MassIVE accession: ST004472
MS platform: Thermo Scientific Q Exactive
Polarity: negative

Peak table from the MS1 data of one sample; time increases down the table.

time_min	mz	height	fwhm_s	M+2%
1.05	229.009	1.9e5	13	-
1.05	197.958	1.5e5	16	-
1.05	223.028	5.8e4	8	-
1.05	234.931	4.2e4	17	-
1.06	258.975	1.2e5	16	-
1.06	344.975	6.7e4	15	-
1.06	276.978	6.4e4	22	-
1.06	206.942	6.2e4	22	-
1.06	199.954	5.6e4	16	-
1.07	241.001	9.5e4	18	-
1.10	108.021	5.4e4	3	-
1.11	302.928	1.0e5	16	-
1.17	222.990	7.0e4	40	-
1.19	380.905	7.2e4	19	-
1.22	276.931	1.7e5	20	-
1.24	312.908	9.3e4	20	-
1.24	329.152	7.8e4	18	-
1.24	330.919	7.2e4	23	-
1.25	137.986	7.8e4	80	-
1.26	300.968	1.3e5	56	-
1.26	258.921	1.1e5	56	-
1.26	118.918	6.1e4	35	-
1.28	336.898	1.2e5	53	-
1.28	187.107	6.9e4	100	-
1.28	108.022	5.4e4	10	-
1.28	105.046	5.1e4	99	-
1.30	356.171	1.6e5	51	-
1.30	339.927	1.0e5	6	-
1.30	357.938	4.2e4	5	-
1.31	146.966	2.1e5	4	-
1.31	124.984	1.2e5	4	-
1.31	103.015	6.8e4	3	-
1.31	134.866	6.6e4	6	-
1.31	183.037	5.6e4	3	-
1.32	132.868	1.5e5	6	-
1.32	167.836	1.1e5	6	-
1.32	134.865	9.1e4	6	-
1.32	169.833	8.7e4	7	-
1.32	77.015	6.8e4	5	-
1.32	136.863	4.3e4	5	-
1.33	125.097	6.1e4	16	-
1.34	169.087	1.1e5	22	-
1.34	150.002	7.9e4	28	-
1.34	114.019	6.1e4	30	-
1.34	128.035	5.3e4	30	-
1.36	134.047	3.7e5	16	6
1.36	141.017	3.0e5	73	-
1.36	143.071	1.5e5	22	9
1.36	111.020	1.2e5	26	-
1.36	157.087	1.2e5	25	17
1.36	92.034	8.1e4	14	-
1.36	72.009	5.8e4	29	-
1.36	171.020	5.3e4	23	-
1.36	164.071	5.2e4	12	-
1.36	74.024	5.2e4	17	-
1.36	100.004	5.0e4	27	-
1.36	165.041	4.9e4	19	-
1.36	185.118	4.7e4	15	-
1.37	167.065	1.2e5	14	-
1.37	171.102	1.2e5	21	-
1.37	105.038	1.1e5	14	-
1.37	156.991	6.0e4	25	-
1.37	227.087	5.9e4	14	-
1.37	121.072	5.9e4	8	-
1.37	88.004	4.5e4	25	-
1.37	90.019	4.2e4	14	-
1.48	208.934	3.6e5	41	-
1.56	236.105	4.6e4	66	-
1.62	235.953	3.5e5	48	-
1.63	210.931	1.4e5	41	-
1.65	236.953	4.5e4	78	-
1.66	250.981	6.3e4	42	-
1.66	286.912	4.4e4	41	-
1.76	156.991	4.7e4	58	-
1.94	298.943	2.8e5	8	4
1.94	489.277	2.7e5	8	5
1.96	239.997	1.7e5	14	-
1.97	98.949	9.5e4	11	-
2.00	421.226	1.4e5	10	-
2.00	473.282	1.1e5	8	-
2.00	220.968	5.9e4	9	-
2.00	279.163	5.4e4	8	-
2.00	98.956	5.1e4	11	-
2.00	307.195	4.7e4	8	-
2.00	439.113	4.6e4	8	-
2.01	218.979	1.2e5	9	-
2.01	309.174	6.5e4	9	-
2.01	217.976	6.2e4	10	-
2.02	215.997	1.7e5	11	-
2.03	485.282	4.3e5	8	4
2.03	200.986	1.4e5	11	-
2.03	187.007	1.1e5	9	-
2.05	172.991	4.4e5	10	5
2.05	250.145	1.6e5	9	-
2.05	93.034	7.4e4	48	-
2.05	485.133	6.5e4	8	-
2.05	499.149	6.2e4	9	-
2.05	158.987	6.1e4	9	-
2.05	328.065	4.7e4	9	-
2.05	241.976	4.2e4	12	-
2.06	148.906	6.1e4	18	-
2.06	224.002	5.8e4	12	-
2.07	146.908	1.3e5	17	-
2.07	212.002	4.4e4	14	-
2.08	227.997	7.4e4	13	-
2.10	283.110	2.2e5	7	-
2.10	314.975	1.1e5	12	-
2.11	229.958	1.1e5	12	-
2.11	230.013	8.4e4	12	-
2.11	230.997	5.6e4	12	-
2.12	188.002	6.1e4	11	-
2.15	243.992	2.9e5	13	5
2.15	188.905	8.7e4	18	-
2.15	156.012	6.1e4	12	-
2.15	224.997	4.6e4	11	-
2.18	239.013	3.1e5	10	4
2.18	217.017	1.6e5	8	-
2.18	300.870	4.9e4	20	-
2.19	259.969	6.2e4	10	-
2.20	203.002	9.4e4	10	-
2.22	126.952	8.0e4	3	-
2.23	195.139	4.4e4	6	-
2.24	239.129	1.4e5	6	-
2.24	126.859	4.2e4	6	-
2.25	248.080	2.2e5	6	-
2.25	126.953	1.2e5	8	-
2.28	194.906	1.2e5	22	-
2.28	181.017	8.7e4	7	-
2.31	84.951	8.3e4	10	-
2.32	137.024	1.0e5	19	-
2.33	82.954	2.3e5	12	-
2.36	295.609	7.3e4	7	-
2.36	367.358	4.2e4	5	-
2.38	327.233	3.2e5	6	-
2.38	339.327	7.1e4	5	-
2.39	118.918	5.3e4	14	-
2.39	263.013	4.4e4	12	-
2.40	278.000	7.3e4	21	-
2.41	329.248	1.2e5	5	-
2.41	150.056	5.8e4	21	-
2.41	309.279	4.6e4	6	-
2.42	73.029	3.2e5	68	-
2.42	76.970	2.2e5	25	-
2.42	110.958	2.0e5	5	-
2.42	284.113	9.1e4	6	-
2.42	313.931	4.7e4	19	-
2.42	329.269	4.5e4	5	-
2.43	138.056	1.0e5	11	-
2.43	124.984	8.2e4	12	-
2.43	177.996	6.3e4	5	-
2.44	343.285	3.0e5	5	7
2.44	110.976	2.6e5	6	-
2.44	146.966	2.3e5	8	-
2.44	567.535	1.2e5	5	-
2.44	305.248	7.4e4	6	-
2.44	297.280	6.5e4	6	-
2.44	91.022	6.1e4	3	-
2.44	379.252	2.1e5	5	-
2.44	209.129	7.7e4	5	-
2.44	357.938	6.2e4	16	-
2.44	393.241	5.8e4	6	-
2.44	139.015	5.1e4	4	-
2.44	107.050	5.1e4	7	-
2.44	221.986	5.1e4	5	-
2.45	179.038	3.5e5	73	-
2.45	539.504	2.7e5	4	-
2.45	95.025	2.0e5	86	-
2.45	167.037	1.1e5	2	-
2.45	339.927	1.0e5	17	-
2.45	287.611	7.0e4	5	-
2.45	275.045	6.8e4	4	-
2.45	110.024	4.8e4	16	-
2.45	183.049	4.8e4	9	-
2.45	166.051	4.7e4	16	-
2.46	351.221	3.6e5	6	-
2.46	277.217	8.9e4	5	-
2.46	267.232	5.6e4	5	-
2.47	447.134	3.9e5	5	-
2.47	511.472	3.0e5	5	-
2.47	163.040	2.9e5	6	-
2.47	253.217	2.7e5	6	-
2.47	171.102	1.3e5	8	-
2.47	301.238	6.7e4	5	-
2.47	187.097	6.5e4	6	-
2.47	258.240	6.4e4	5	-
2.47	254.030	5.0e4	6	-
2.47	136.891	4.2e4	16	-
2.48	91.022	3.5e5	2	-
2.48	288.619	5.5e4	5	-
2.48	171.012	4.8e4	8	-
2.49	251.013	1.6e5	8	-
2.49	256.106	1.1e5	6	-
2.49	236.078	4.7e4	5	-
2.50	149.024	1.9e5	6	-
2.50	277.181	5.9e4	5	-
2.50	156.066	4.8e4	5	-
2.51	201.149	1.4e5	4	-
2.51	221.104	1.3e5	94	-
2.51	894.204	8.4e4	7	59
2.51	968.222	6.6e4	6	61
2.51	771.573	4.8e4	6	-
2.51	195.114	4.7e4	5	-
2.51	127.003	4.6e4	11	-
2.51	329.152	4.4e4	5	-
2.52	773.587	2.1e5	6	21
2.52	356.171	2.1e5	5	-
2.52	431.139	1.3e5	7	-
2.52	621.473	1.3e5	7	-
2.52	820.186	1.1e5	5	49
2.52	501.431	8.8e4	6	-
2.52	669.531	8.7e4	8	-
2.52	711.289	8.6e4	7	-
2.52	915.597	7.7e4	6	-
2.52	711.447	7.1e4	6	-
2.52	180.030	6.4e4	12	-
2.52	769.556	4.2e4	5	-
2.53	599.488	4.5e5	7	-
2.53	96.960	3.0e5	2	-
2.53	236.105	2.3e5	5	-
2.53	221.154	1.6e5	5	-
2.53	605.478	7.6e4	7	-
2.53	220.147	6.5e4	12	-
2.54	165.108	9.4e4	8	-
2.54	746.167	9.0e4	7	56
2.55	213.186	1.8e5	6	-
2.55	255.101	1.5e5	4	-
2.55	698.286	9.7e4	7	-
2.55	305.024	9.6e4	7	-
2.55	655.551	9.5e4	7	-
2.55	253.123	9.2e4	5	-
2.55	571.457	8.8e4	7	-
2.55	671.547	7.2e4	7	-
2.55	519.347	5.7e4	5	-
2.55	729.588	5.4e4	7	-
2.55	622.477	4.6e4	7	-
2.56	697.291	2.3e5	8	-
2.56	221.082	1.9e5	5	-
2.56	585.328	1.8e5	6	-
2.56	600.492	1.6e5	7	-
2.56	459.326	1.4e5	7	-
2.56	132.045	1.4e5	50	-
2.56	615.447	1.1e5	6	-
2.56	672.149	1.0e5	6	30
2.56	598.130	8.8e4	8	-
2.56	188.951	8.3e4	5	-
2.56	587.416	7.4e4	7	-
2.56	533.420	6.5e4	7	-
2.56	446.083	6.2e4	10	-
2.56	136.040	5.9e4	47	-
2.56	822.165	5.7e4	7	-
2.56	391.288	4.6e4	14	-
2.56	295.228	4.3e4	8	-
2.57	701.557	1.1e5	7	-
2.57	120.045	6.9e4	7	-
2.57	190.948	5.4e4	5	-
2.57	173.118	4.8e4	8	-
2.58	163.061	4.9e4	8	-
2.58	156.998	4.8e4	44	-
2.59	537.147	9.9e4	7	-
2.59	748.147	7.4e4	7	-
2.59	207.165	4.7e4	6	-
2.59	390.240	4.7e4	5	-
2.60	269.212	3.6e5	5	-
2.60	431.087	3.2e5	6	21
2.60	188.035	2.4e5	11	-
2.60	129.092	1.1e5	83	-
2.60	595.541	7.8e4	5	-
2.60	655.421	6.8e4	5	-
2.60	113.024	4.6e4	9	-
2.60	407.257	4.3e4	4	-
2.61	291.196	2.3e5	5	-
2.61	115.076	1.9e5	87	-
2.61	250.145	1.9e5	8	-
2.61	505.176	1.2e5	6	-
2.61	239.179	9.1e4	4	-
2.61	674.128	8.8e4	6	27
2.61	524.111	6.7e4	7	-
2.61	750.126	6.3e4	5	-
2.61	142.051	5.7e4	7	-
2.61	200.119	4.8e4	100	-
2.62	283.080	2.4e5	7	-
2.62	185.154	2.2e5	5	-
2.62	537.201	1.8e5	6	-
2.62	299.259	1.5e5	7	-
2.62	164.974	1.2e5	8	-
2.62	600.109	8.3e4	6	-
2.62	510.059	5.7e4	5	-
2.63	74.990	2.1e5	3	-
2.63	165.108	1.7e5	8	-
2.63	365.117	1.2e5	5	-
2.63	134.894	9.3e4	34	-
2.63	387.061	4.3e4	6	-
2.63	676.108	4.2e4	4	-
2.64	357.068	1.8e5	8	-
2.64	450.093	1.0e5	6	-
2.64	526.090	6.6e4	4	-
2.65	140.919	2.0e5	4	-
2.65	424.379	1.6e5	5	-
2.65	428.113	5.8e4	5	-
2.65	147.012	4.9e4	7	-
2.65	141.914	4.7e4	2	-
2.66	225.062	4.4e5	13	-
2.66	336.327	3.1e5	5	-
2.66	225.008	2.8e5	9	-
2.66	142.917	2.3e5	5	-
2.66	252.884	2.3e5	5	-
2.66	254.882	2.1e5	5	-
2.66	267.054	7.5e4	6	-
2.66	436.040	6.4e4	3	-
2.66	226.007	6.3e4	6	-
2.66	523.061	5.9e4	5	-
2.66	376.074	5.6e4	3	-
2.66	143.912	5.6e4	3	-
2.66	396.599	5.5e4	3	-
2.66	368.317	5.3e4	3	-
2.66	316.057	5.2e4	9	-
2.66	196.025	4.5e4	13	-
2.66	341.073	4.2e4	5	-
2.67	242.176	4.6e5	5	-
2.67	473.384	3.4e5	6	-
2.67	74.990	3.3e5	2	-
2.67	150.009	2.4e5	9	-
2.67	521.082	2.0e5	10	35
2.67	317.072	1.7e5	5	-
2.67	357.014	1.4e5	6	-
2.67	416.022	1.4e5	4	-
2.67	394.332	1.4e5	5	-
2.67	507.084	1.3e5	6	-
2.67	581.049	8.8e4	3	-
2.67	505.051	8.0e4	5	-
2.67	507.030	8.0e4	6	-
2.67	235.181	7.1e4	17	-
2.67	200.093	7.1e4	6	-
2.67	120.016	6.8e4	30	-
2.67	327.094	6.3e4	5	-
2.67	78.896	6.3e4	12	-
2.67	377.039	5.9e4	6	-
2.67	349.055	5.9e4	3	-
2.67	168.066	5.8e4	21	-
2.67	75.962	5.8e4	3	-
2.67	317.054	5.3e4	6	-
2.67	121.004	4.9e4	39	-
2.67	359.084	4.8e4	2	-
2.67	141.092	4.8e4	8	-
2.67	94.951	4.3e4	17	-
2.67	155.108	4.2e4	6	-
2.68	387.097	3.8e5	12	34
2.68	179.035	3.5e5	4	-
2.68	241.039	3.3e5	7	-
2.68	211.134	3.2e5	5	-
2.68	93.001	2.5e5	6	-
2.68	445.084	2.3e5	12	-
2.68	219.175	1.7e5	9	-
2.68	431.032	1.7e5	5	-
2.68	501.416	1.6e5	7	-
2.68	463.095	1.5e5	5	-
2.68	449.043	1.1e5	5	-
2.68	93.019	1.1e5	5	-
2.68	498.273	1.1e5	4	-
2.68	369.051	1.0e5	5	-
2.68	209.154	1.0e5	3	-
2.68	247.170	9.9e4	6	-
2.68	493.032	9.7e4	5	-
2.68	91.957	9.2e4	6	-
2.68	242.038	7.9e4	3	-
2.68	191.107	7.7e4	17	-
2.68	529.447	7.1e4	2	-
2.68	339.326	7.0e4	5	-
2.68	372.304	6.8e4	5	-
2.68	122.976	6.3e4	16	-
2.68	249.051	6.0e4	6	-
2.68	419.050	5.6e4	5	-
2.68	239.165	5.3e4	5	-
2.68	145.040	5.0e4	60	-
2.68	99.926	4.8e4	19	-
2.68	213.015	4.8e4	18	-
2.69	265.075	3.1e5	39	-
2.69	208.934	2.8e5	4	-
2.69	315.058	2.6e5	9	-
2.69	92.021	2.0e5	5	-
2.69	467.255	1.0e5	3	-
2.69	224.165	8.3e4	22	-
2.69	517.201	7.2e4	3	-
2.69	471.255	6.7e4	3	-
2.69	119.947	6.7e4	7	-
2.69	250.981	6.2e4	8	-
2.69	119.976	6.2e4	7	-
2.69	497.251	5.3e4	3	-
2.70	110.975	4.1e5	10	-
2.70	454.170	2.8e5	4	-
2.70	281.106	2.2e5	5	-
2.70	539.251	1.6e5	4	-
2.70	253.144	1.4e5	5	-
2.70	457.225	1.3e5	4	-
2.70	167.020	1.3e5	6	-
2.70	80.940	1.1e5	4	-
2.70	210.931	1.1e5	6	-
2.70	78.941	9.4e4	7	-
2.70	136.991	9.1e4	11	-
2.70	159.102	8.5e4	6	-
